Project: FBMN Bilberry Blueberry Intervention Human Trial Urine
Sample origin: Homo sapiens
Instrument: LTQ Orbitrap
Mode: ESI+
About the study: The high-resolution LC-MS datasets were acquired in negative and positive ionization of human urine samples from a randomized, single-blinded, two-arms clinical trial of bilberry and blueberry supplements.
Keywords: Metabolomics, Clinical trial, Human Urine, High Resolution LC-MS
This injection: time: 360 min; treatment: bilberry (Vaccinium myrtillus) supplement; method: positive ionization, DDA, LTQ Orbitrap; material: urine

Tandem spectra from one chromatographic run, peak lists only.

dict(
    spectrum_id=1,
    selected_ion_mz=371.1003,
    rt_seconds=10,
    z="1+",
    msms={92.1087: 72, 92.1260: 93, 143.0377: 103, 191.7722: 91, 192.2030: 76, 192.2177: 96, 262.7617: 110, 341.3786: 296, 343.2000: 89, 355.0692: 999}
)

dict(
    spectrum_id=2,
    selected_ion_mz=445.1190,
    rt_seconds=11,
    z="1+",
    msms={143.0318: 199, 192.2186: 133, 192.2295: 122, 262.7534: 145, 341.0189: 111, 341.2699: 142, 341.3782: 292, 341.4103: 393, 343.1861: 175, 429.0872: 999}
)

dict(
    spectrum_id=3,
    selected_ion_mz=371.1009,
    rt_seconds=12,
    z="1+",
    msms={92.1175: 62, 143.0399: 72, 168.1613: 61, 192.2240: 75, 262.7476: 97, 341.3351: 77, 341.3860: 326, 343.1825: 107, 353.2035: 61, 355.0688: 999}
)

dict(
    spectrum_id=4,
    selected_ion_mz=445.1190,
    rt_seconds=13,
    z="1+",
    msms={143.0326: 161, 192.2121: 108, 262.7610: 143, 307.6781: 104, 317.8812: 96, 341.0182: 120, 341.3286: 101, 341.3794: 459, 343.1976: 159, 429.0874: 999}
)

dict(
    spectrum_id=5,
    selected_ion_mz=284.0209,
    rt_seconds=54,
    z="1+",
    msms={92.1097: 158, 92.1157: 97, 143.0291: 129, 164.9199: 999, 192.1659: 64, 192.1913: 95, 192.2185: 127, 216.0141: 301, 242.8639: 714, 262.7545: 106}
)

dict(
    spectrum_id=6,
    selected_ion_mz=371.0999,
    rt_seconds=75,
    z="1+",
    msms={92.0994: 172, 92.1149: 123, 92.1205: 119, 192.1192: 131, 192.1365: 148, 192.2120: 157, 262.7457: 137, 317.7213: 118, 341.3451: 472, 355.0690: 999}
)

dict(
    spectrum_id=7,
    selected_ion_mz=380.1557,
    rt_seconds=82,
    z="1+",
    msms={92.1260: 300, 143.0422: 176, 165.0546: 190, 182.0808: 999, 191.7788: 163, 192.1942: 145, 199.0815: 215, 341.3420: 150, 341.3885: 509, 343.1905: 155}
)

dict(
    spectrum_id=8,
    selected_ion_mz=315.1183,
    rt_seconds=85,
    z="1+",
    msms={92.1146: 74, 92.1182: 57, 143.0312: 45, 192.1606: 45, 192.1781: 51, 227.0656: 999, 270.1075: 46, 280.0929: 123, 298.0554: 282, 298.1026: 713}
)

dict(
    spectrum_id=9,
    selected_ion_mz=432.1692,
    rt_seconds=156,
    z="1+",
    msms={128.8241: 70, 128.8513: 68, 143.0305: 116, 186.1053: 330, 230.0953: 999, 262.7496: 97, 307.6724: 84, 318.0082: 70, 341.3249: 334, 388.1784: 206}
)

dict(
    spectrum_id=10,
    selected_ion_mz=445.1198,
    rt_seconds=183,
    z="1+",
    msms={128.8413: 80, 143.0278: 136, 262.7642: 104, 307.6689: 71, 318.1080: 74, 341.0215: 102, 341.3632: 336, 343.2007: 115, 359.0306: 98, 429.0878: 999}
)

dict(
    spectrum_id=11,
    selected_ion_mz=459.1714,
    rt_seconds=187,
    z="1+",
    msms={143.0287: 83, 194.0268: 157, 197.0916: 392, 262.7534: 56, 283.0739: 272, 298.1385: 58, 326.1338: 999, 341.3719: 243, 343.1872: 70, 441.1614: 188}
)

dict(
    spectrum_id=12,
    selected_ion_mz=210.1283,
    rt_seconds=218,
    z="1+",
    msms={191.0890: 268, 192.0952: 999, 193.1015: 475}
)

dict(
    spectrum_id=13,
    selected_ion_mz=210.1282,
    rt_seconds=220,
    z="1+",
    msms={191.0889: 270, 192.0952: 999, 193.1013: 480}
)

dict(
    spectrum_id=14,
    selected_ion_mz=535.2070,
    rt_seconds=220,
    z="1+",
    msms={191.0888: 73, 192.0952: 261, 193.1015: 120, 210.1280: 999}
)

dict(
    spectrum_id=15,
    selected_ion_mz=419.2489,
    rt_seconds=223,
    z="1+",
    msms={143.0304: 64, 173.0664: 90, 191.0895: 68, 192.0945: 225, 193.1016: 108, 210.1281: 999, 262.7494: 67, 341.3147: 297, 343.1853: 87, 353.1989: 119}
)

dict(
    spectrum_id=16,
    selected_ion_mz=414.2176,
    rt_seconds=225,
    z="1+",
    msms={143.0286: 130, 188.0700: 408, 192.0961: 188, 205.0966: 841, 210.1278: 999, 262.7639: 122, 341.3255: 284, 341.3745: 243, 343.2036: 138, 344.1149: 255}
)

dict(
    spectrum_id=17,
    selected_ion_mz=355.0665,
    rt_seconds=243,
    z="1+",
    msms={128.8367: 102, 128.8723: 101, 143.0276: 123, 179.0336: 999, 262.7414: 103, 266.9990: 372, 268.9780: 141, 285.0091: 843, 341.3231: 375, 343.1716: 114}
)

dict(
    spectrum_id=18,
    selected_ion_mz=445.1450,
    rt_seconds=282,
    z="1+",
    msms={149.0590: 44, 191.0697: 75, 209.0803: 999, 367.1015: 262, 385.1122: 152, 429.0880: 76}
)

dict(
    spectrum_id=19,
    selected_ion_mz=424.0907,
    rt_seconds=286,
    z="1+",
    msms={143.0282: 90, 151.0750: 999, 194.0651: 187, 291.0862: 278, 327.1066: 431, 341.2881: 80, 341.3311: 230, 343.1891: 80, 344.1331: 416, 380.0463: 143}
)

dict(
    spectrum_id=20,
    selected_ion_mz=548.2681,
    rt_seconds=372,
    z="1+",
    msms={220.0963: 558, 293.1860: 126, 295.1287: 174, 300.1193: 118, 341.3784: 155, 345.1803: 680, 473.2379: 338, 480.7184: 153, 502.2533: 999, 530.2490: 159}
)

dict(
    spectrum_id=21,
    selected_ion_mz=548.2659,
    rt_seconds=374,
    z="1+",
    msms={220.0968: 454, 300.1182: 150, 341.3796: 489, 343.1872: 183, 345.1810: 537, 353.1851: 233, 467.1114: 310, 473.2306: 209, 480.7211: 396, 502.2538: 999}
)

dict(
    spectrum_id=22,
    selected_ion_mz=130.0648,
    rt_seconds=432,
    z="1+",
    msms={53.8918: 159, 53.8995: 166, 53.9082: 250, 53.9123: 275, 53.9183: 159, 53.9213: 195, 53.9326: 190, 53.9432: 181, 53.9547: 160, 84.0440: 999}
)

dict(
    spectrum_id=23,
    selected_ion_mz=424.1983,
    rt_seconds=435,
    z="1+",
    msms={143.0284: 147, 192.1761: 111, 192.1928: 98, 192.2258: 105, 231.1407: 999, 248.1673: 773, 262.7614: 117, 341.3846: 418, 343.1952: 122, 407.1730: 129}
)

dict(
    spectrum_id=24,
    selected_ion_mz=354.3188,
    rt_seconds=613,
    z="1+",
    msms={128.8257: 136, 128.8657: 122, 143.0410: 159, 191.7784: 143, 262.7593: 138, 274.1434: 169, 307.6952: 114, 313.2912: 247, 331.3020: 999, 343.1973: 164}
)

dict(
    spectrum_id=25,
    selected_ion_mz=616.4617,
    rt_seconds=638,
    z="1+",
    msms={191.7710: 124, 262.7660: 96, 307.6872: 71, 318.1725: 91, 341.4110: 87, 343.2033: 104, 467.1358: 243, 474.9543: 90, 572.1379: 243, 599.4346: 999}
)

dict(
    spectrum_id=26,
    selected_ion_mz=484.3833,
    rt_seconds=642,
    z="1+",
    msms={128.8269: 112, 128.8605: 106, 128.8775: 134, 143.0412: 119, 191.7784: 131, 262.7573: 127, 341.3912: 92, 343.1900: 140, 467.1214: 239, 467.3557: 999}
)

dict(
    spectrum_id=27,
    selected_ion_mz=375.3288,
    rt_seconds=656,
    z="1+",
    msms={128.8392: 100, 128.8546: 92, 143.0307: 118, 211.2052: 215, 262.7553: 106, 307.6740: 77, 313.2365: 999, 317.8906: 73, 343.1899: 128, 348.9357: 79}
)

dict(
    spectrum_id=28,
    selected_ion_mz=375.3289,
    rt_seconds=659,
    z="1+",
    msms={128.8378: 105, 128.8441: 87, 143.0258: 86, 156.9702: 65, 211.2042: 249, 262.7483: 83, 313.2367: 999, 341.4047: 85, 343.1824: 102, 348.9447: 68}
)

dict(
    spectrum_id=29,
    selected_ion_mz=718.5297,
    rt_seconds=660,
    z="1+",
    msms={262.7507: 105, 307.6673: 117, 318.0135: 108, 341.3658: 80, 343.1835: 117, 467.1062: 249, 547.3213: 127, 572.1062: 317, 672.6306: 288, 701.5029: 999}
)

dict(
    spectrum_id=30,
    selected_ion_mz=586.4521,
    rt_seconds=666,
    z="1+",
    msms={243.2334: 53, 287.2570: 64, 343.1844: 55, 415.2543: 68, 467.1117: 90, 569.4241: 999, 572.1211: 107}
)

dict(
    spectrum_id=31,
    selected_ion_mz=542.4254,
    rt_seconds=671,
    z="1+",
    msms={262.7401: 119, 317.9299: 79, 343.1673: 186, 348.9159: 77, 371.2261: 94, 437.6882: 77, 467.0919: 302, 474.9023: 101, 480.7981: 116, 525.3984: 999}
)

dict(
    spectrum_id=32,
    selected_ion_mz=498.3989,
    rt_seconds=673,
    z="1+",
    msms={128.8639: 137, 128.8873: 107, 128.9031: 129, 143.0342: 189, 262.7492: 160, 307.6795: 116, 343.1836: 148, 353.2035: 106, 467.1120: 327, 481.3725: 999}
)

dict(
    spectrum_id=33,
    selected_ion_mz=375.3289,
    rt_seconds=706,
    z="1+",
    msms={94.9658: 88, 128.8331: 150, 143.0379: 198, 191.7739: 149, 211.2042: 223, 262.7461: 149, 307.6892: 94, 313.2368: 999, 318.0741: 90, 343.1763: 143}
)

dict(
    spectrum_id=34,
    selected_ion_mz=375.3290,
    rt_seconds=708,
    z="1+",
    msms={128.8634: 113, 143.0378: 171, 191.7729: 153, 211.2045: 313, 262.7526: 118, 313.2364: 999, 318.0552: 101, 318.2187: 124, 341.3859: 107, 343.1856: 165}
)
